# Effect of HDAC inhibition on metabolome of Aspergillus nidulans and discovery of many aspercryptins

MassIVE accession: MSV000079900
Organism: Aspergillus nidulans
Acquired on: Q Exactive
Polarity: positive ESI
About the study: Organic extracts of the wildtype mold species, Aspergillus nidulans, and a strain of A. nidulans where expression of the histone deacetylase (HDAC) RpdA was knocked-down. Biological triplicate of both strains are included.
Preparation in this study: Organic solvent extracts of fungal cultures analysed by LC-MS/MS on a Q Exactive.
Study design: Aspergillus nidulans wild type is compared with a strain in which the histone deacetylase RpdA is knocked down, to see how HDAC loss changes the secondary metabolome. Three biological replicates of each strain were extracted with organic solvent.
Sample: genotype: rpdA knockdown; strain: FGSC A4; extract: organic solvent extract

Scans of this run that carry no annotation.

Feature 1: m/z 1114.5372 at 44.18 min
large (over 30%)	496.2219,593.2382,776.4366,794.4468
medium (10 to 30%)	355.1064,758.4263,793.4423,795.4506
small (up to 10%)	478.2107,495.2243,567.2587,575.2275,775.4344,777.4397,825.4292,826.4326

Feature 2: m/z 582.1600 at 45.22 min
large (over 30%)	275.0549,283.2267
medium (10 to 30%)	259.0601,307.0811
small (up to 10%)	89.0603,133.0860,276.0585,289.0706

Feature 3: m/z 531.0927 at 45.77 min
large (over 30%)	407.0397,408.0470,531.0922
medium (10 to 30%)	241.1910,379.0450
small (up to 10%)	72.0815,114.1280,174.0549,199.1442,213.1963,290.1500,393.0603,431.2650

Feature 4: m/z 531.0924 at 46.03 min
large (over 30%)	407.0396
medium (10 to 30%)	379.0447,408.0471,531.0923
small (up to 10%)	72.0815,101.0714,241.1910,393.0604

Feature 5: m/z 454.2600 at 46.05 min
large (over 30%)	151.0753,179.0703,454.2642
small (up to 10%)	178.0625,277.0706,315.2294,327.2293,437.1229

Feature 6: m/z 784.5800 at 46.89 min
large (over 30%)	86.0971,184.0735,310.1761,328.1867
medium (10 to 30%)	215.1028,282.1813,299.2331,439.3644,440.3478
small (up to 10%)	114.1281,197.0921,202.2166,256.1657,298.2490,300.1919,316.2596,469.3024,767.5281

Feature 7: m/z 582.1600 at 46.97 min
large (over 30%)	283.2268,289.0707
medium (10 to 30%)	275.0551,471.1077,487.1026,503.1338
small (up to 10%)	89.0603,226.1550,259.0602,261.0759,271.0601,290.0742,301.0707,308.2667,409.0919,459.1077,475.1390,515.0976

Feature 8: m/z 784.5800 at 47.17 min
large (over 30%)	184.0734
medium (10 to 30%)	86.0971,299.2330,310.1761,328.1866,440.3480
small (up to 10%)	114.1281,197.0921,202.2166,215.1027,256.1655,282.1813,298.2489,300.1918,316.2596,439.3644,469.3023,767.5278

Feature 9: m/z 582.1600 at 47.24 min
large (over 30%)	283.2268,289.0706
medium (10 to 30%)	275.0550,471.1076,487.1025,503.1337
small (up to 10%)	133.0860,226.1550,259.0602,261.0757,290.0739,301.0707,307.2631,308.2665,409.0918,459.1074,475.1386,515.0975

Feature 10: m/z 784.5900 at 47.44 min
large (over 30%)	184.0734
medium (10 to 30%)	86.0970,310.1760,328.1866
small (up to 10%)	197.0921,215.1027,282.1811,298.2487,299.2330,300.1917,439.3643,440.3475

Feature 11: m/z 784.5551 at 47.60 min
large (over 30%)	184.0734
medium (10 to 30%)	86.0970,310.1760,328.1866
small (up to 10%)	215.1028,282.1812,298.2488,299.2330,300.1918,439.3644,440.3478

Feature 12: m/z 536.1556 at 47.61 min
large (over 30%)	259.0600,261.0756,307.2630,379.0811,519.1285
medium (10 to 30%)	243.0651,247.1440,297.2423,299.0616,363.0862
small (up to 10%)	72.0815,219.1492,231.0652,260.0667,275.0550,289.0707,351.0860,415.0367
